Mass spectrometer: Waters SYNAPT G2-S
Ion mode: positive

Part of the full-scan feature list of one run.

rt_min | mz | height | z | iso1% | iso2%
7.68 | 173.044 | 1.1e2 | - | - | -
7.71 | 179.102 | 1.9e2 | - | - | -
7.71 | 129.048 | 1.8e2 | - | - | -
7.71 | 181.103 | 1.7e2 | - | - | -
7.74 | 301.061 | 4.4e2 | - | - | -
7.74 | 197.124 | 2.8e2 | - | - | -
7.74 | 92.960 | 2.0e2 | - | - | -
7.80 | 149.017 | 2.9e2 | - | - | -
7.80 | 111.962 | 2.5e2 | - | - | -
7.80 | 209.924 | 2.5e2 | - | - | -
7.80 | 102.948 | 1.5e2 | - | - | -
7.80 | 281.101 | 1.2e2 | - | - | -
7.83 | 151.917 | 2.6e2 | - | - | -
7.83 | 158.956 | 2.2e2 | - | - | -
7.83 | 118.060 | 1.4e2 | - | - | -
7.86 | 141.953 | 4.5e2 | - | - | -
7.86 | 131.923 | 2.1e2 | - | - | -
7.90 | 227.123 | 3.1e2 | - | - | -
7.90 | 231.117 | 1.6e2 | - | - | -
7.90 | 130.002 | 1.5e2 | - | - | -
7.93 | 207.096 | 3.3e2 | - | - | -
7.93 | 140.991 | 2.6e2 | - | - | -
7.93 | 163.034 | 2.4e2 | - | - | -
7.93 | 110.003 | 1.8e2 | - | - | -
7.94 | 211.092 | 4.4e2 | - | - | -
7.94 | 140.063 | 3.0e2 | - | - | -
7.94 | 97.954 | 2.5e2 | - | - | -
7.94 | 125.090 | 2.3e2 | - | - | -
7.94 | 236.937 | 2.0e2 | - | - | -
7.94 | 178.067 | 2.0e2 | - | - | -
7.99 | 198.030 | 3.0e2 | - | - | -
7.99 | 144.075 | 1.7e2 | - | - | -
8.01 | 312.327 | 4.5e2 | - | - | -
8.01 | 145.030 | 2.5e2 | - | - | -
8.01 | 243.029 | 2.4e2 | - | - | -
8.01 | 133.058 | 1.8e2 | - | - | -
8.03 | 114.084 | 1.8e2 | - | - | -
8.06 | 159.059 | 2.6e2 | - | - | -
8.06 | 209.113 | 1.5e2 | - | - | -
8.08 | 170.973 | 1.3e2 | - | - | -
8.08 | 259.150 | 1.2e2 | - | - | -
8.10 | 116.970 | 3.4e2 | - | - | -
8.10 | 269.133 | 2.7e2 | - | - | -
8.10 | 183.110 | 2.5e2 | - | - | -
8.10 | 177.049 | 1.9e2 | - | - | -
8.12 | 237.164 | 3.8e2 | - | - | -
8.12 | 271.149 | 2.8e2 | - | - | -
8.12 | 167.913 | 1.4e2 | - | - | -
8.12 | 199.144 | 1.3e2 | - | - | -
8.14 | 192.944 | 4.6e2 | - | - | -
8.14 | 241.066 | 4.4e2 | - | - | -
8.14 | 191.934 | 3.1e2 | - | - | -
8.14 | 161.007 | 2.5e2 | - | - | -
8.16 | 157.998 | 2.0e2 | - | - | -
8.21 | 153.085 | 2.7e2 | - | - | -
8.21 | 127.973 | 2.3e2 | - | - | -
8.21 | 268.914 | 1.9e2 | - | - | -
8.21 | 251.123 | 1.7e2 | - | - | -
8.21 | 176.927 | 1.4e2 | - | - | -
8.23 | 181.928 | 3.7e2 | - | - | -
8.23 | 230.887 | 3.1e2 | - | - | -
8.23 | 105.947 | 2.9e2 | - | - | -
8.23 | 345.189 | 2.3e2 | - | - | -
8.23 | 135.986 | 2.1e2 | - | - | -
8.23 | 201.883 | 1.9e2 | - | - | -
8.23 | 192.937 | 1.4e2 | - | - | -
8.25 | 204.111 | 3.7e2 | - | - | -
8.25 | 111.962 | 3.0e2 | - | - | -
8.25 | 429.248 | 2.4e2 | - | - | -
8.25 | 175.129 | 2.3e2 | - | - | -
8.27 | 233.073 | 4.2e2 | - | - | -
8.27 | 217.952 | 2.7e2 | - | - | -
8.27 | 345.194 | 2.5e2 | - | - | -
8.27 | 209.924 | 2.3e2 | - | - | -
8.27 | 163.106 | 1.7e2 | - | - | -
8.27 | 140.984 | 1.5e2 | - | - | -
8.29 | 138.982 | 3.2e2 | - | - | -
8.29 | 208.940 | 2.6e2 | - | - | -
8.29 | 138.966 | 1.7e2 | - | - | -
8.29 | 119.079 | 1.6e2 | - | - | -
8.31 | 281.049 | 2.9e2 | - | - | -
8.31 | 124.950 | 2.4e2 | - | - | -
8.31 | 265.140 | 2.0e2 | - | - | -
8.31 | 222.955 | 1.5e2 | - | - | -
8.33 | 269.098 | 4.7e2 | - | - | -
8.33 | 118.021 | 3.8e2 | - | - | -
8.33 | 161.053 | 2.3e2 | - | - | -
8.35 | 140.991 | 4.2e2 | - | - | -
8.35 | 138.035 | 3.5e2 | - | - | -
8.35 | 128.056 | 1.9e2 | - | - | -
8.35 | 281.097 | 1.9e2 | - | - | -
8.36 | 182.186 | 3.0e2 | - | - | -
8.41 | 213.886 | 3.0e2 | - | - | -
8.41 | 191.937 | 3.0e2 | - | - | -
8.41 | 118.080 | 2.7e2 | - | - | -
8.41 | 357.175 | 2.1e2 | - | - | -
8.44 | 251.015 | 2.4e2 | - | - | -
8.47 | 287.182 | 2.4e2 | - | - | -
8.47 | 293.109 | 2.4e2 | - | - | -
8.47 | 268.908 | 2.0e2 | - | - | -
8.47 | 227.034 | 1.8e2 | - | - | -
8.49 | 163.071 | 3.2e2 | - | - | -
8.49 | 109.094 | 2.8e2 | - | - | -
8.49 | 225.107 | 2.6e2 | - | - | -
8.49 | 149.017 | 2.5e2 | - | - | -
8.49 | 133.095 | 2.1e2 | - | - | -
8.52 | 124.080 | 4.0e2 | - | - | -
8.52 | 258.053 | 3.7e2 | - | - | -
8.52 | 251.018 | 3.1e2 | - | - | -
8.52 | 243.117 | 2.7e2 | - | - | -
8.52 | 172.128 | 2.6e2 | - | - | -
8.52 | 195.094 | 2.1e2 | - | - | -
8.53 | 102.006 | 4.7e2 | - | - | -
8.53 | 94.959 | 4.2e2 | - | - | -
8.53 | 199.177 | 2.5e2 | - | - | -
8.53 | 317.050 | 2.5e2 | - | - | -
8.53 | 261.131 | 2.3e2 | - | - | -
8.53 | 208.939 | 1.9e2 | - | - | -
8.55 | 114.964 | 3.6e2 | - | - | -
8.55 | 255.156 | 2.7e2 | - | - | -
8.55 | 239.122 | 2.6e2 | - | - | -
8.55 | 233.113 | 2.5e2 | - | - | -
8.55 | 240.089 | 2.1e2 | - | - | -
8.57 | 182.186 | 2.9e2 | - | - | -
8.57 | 107.079 | 1.6e2 | - | - | -
8.57 | 131.079 | 1.2e2 | - | - | -
8.61 | 221.112 | 1.7e2 | - | - | -
8.61 | 99.505 | 1.7e2 | - | - | -
8.61 | 140.956 | 1.6e2 | - | - | -
8.61 | 117.929 | 1.3e2 | - | - | -
8.63 | 172.989 | 3.6e2 | - | - | -
8.63 | 254.970 | 3.1e2 | - | - | -
8.63 | 131.944 | 2.5e2 | - | - | -
8.63 | 199.144 | 2.5e2 | - | - | -
8.63 | 251.121 | 2.3e2 | - | - | -
8.66 | 179.061 | 3.4e2 | - | - | -
8.66 | 181.927 | 3.3e2 | - | - | -
8.66 | 119.078 | 1.5e2 | - | - | -
8.66 | 243.883 | 1.2e2 | - | - | -
8.68 | 127.025 | 4.2e2 | - | - | -
8.68 | 140.063 | 3.3e2 | - | - | -
8.68 | 346.002 | 1.7e2 | - | - | -
8.70 | 217.954 | 3.1e2 | - | - | -
8.70 | 171.096 | 2.4e2 | - | - | -
8.70 | 179.101 | 1.8e2 | - | - | -
8.70 | 268.910 | 1.6e2 | - | - | -
8.72 | 284.237 | 3.2e2 | - | - | -
8.72 | 296.015 | 2.2e2 | - | - | -
8.72 | 158.957 | 2.2e2 | - | - | -
8.72 | 293.173 | 2.1e2 | - | - | -
8.72 | 181.118 | 1.9e2 | - | - | -
8.72 | 161.056 | 1.7e2 | - | - | -
8.74 | 236.166 | 4.3e2 | - | - | -
8.74 | 276.199 | 3.0e2 | - | - | -
8.74 | 237.109 | 1.6e2 | - | - | -
8.77 | 139.033 | 3.8e2 | - | - | -
8.77 | 269.134 | 3.7e2 | - | - | -
8.77 | 170.091 | 3.6e2 | - | - | -
8.77 | 265.142 | 2.6e2 | - | - | -
8.77 | 105.063 | 2.2e2 | - | - | -
8.77 | 253.141 | 1.9e2 | - | - | -
8.77 | 182.129 | 1.4e2 | - | - | -
8.80 | 329.161 | 4.2e2 | - | - | -
8.80 | 214.912 | 2.4e2 | - | - | -
8.80 | 249.147 | 1.9e2 | - | - | -
8.80 | 258.886 | 1.5e2 | - | - | -
8.85 | 282.036 | 2.7e2 | - | - | -
8.85 | 221.112 | 1.4e2 | - | - | -
8.87 | 151.917 | 3.0e2 | - | - | -
8.87 | 199.147 | 1.8e2 | - | - | -
8.87 | 127.972 | 1.6e2 | - | - | -
8.87 | 115.048 | 1.3e2 | - | - | -
8.89 | 223.093 | 4.1e2 | - | - | -
8.89 | 111.962 | 3.1e2 | - | - | -
8.89 | 167.102 | 3.0e2 | - | - | -
8.89 | 163.033 | 2.6e2 | - | - | -
8.89 | 140.986 | 2.3e2 | - | - | -
8.89 | 172.972 | 2.2e2 | - | - | -
8.89 | 192.142 | 2.0e2 | - | - | -
8.92 | 118.020 | 4.2e2 | - | - | -
8.92 | 191.100 | 4.1e2 | - | - | -
8.92 | 89.933 | 4.0e2 | - | - | -
8.92 | 91.047 | 3.3e2 | - | - | -
8.92 | 267.061 | 2.2e2 | - | - | -
8.92 | 225.108 | 1.6e2 | - | - | -
8.92 | 240.089 | 1.5e2 | - | - | -
8.94 | 91.014 | 4.0e2 | - | - | -
8.94 | 190.932 | 2.1e2 | - | - | -
8.94 | 179.083 | 1.8e2 | - | - | -
8.96 | 133.095 | 3.9e2 | - | - | -
8.96 | 271.151 | 3.0e2 | - | - | -
8.96 | 127.027 | 2.8e2 | - | - | -
8.96 | 171.115 | 2.2e2 | - | - | -
8.96 | 268.021 | 2.1e2 | - | - | -
8.96 | 279.864 | 2.0e2 | - | - | -
8.96 | 135.111 | 1.7e2 | - | - | -
8.96 | 222.960 | 1.5e2 | - | - | -
8.98 | 121.040 | 2.9e2 | - | - | -
8.98 | 206.188 | 2.7e2 | - | - | -
8.98 | 357.173 | 2.6e2 | - | - | -
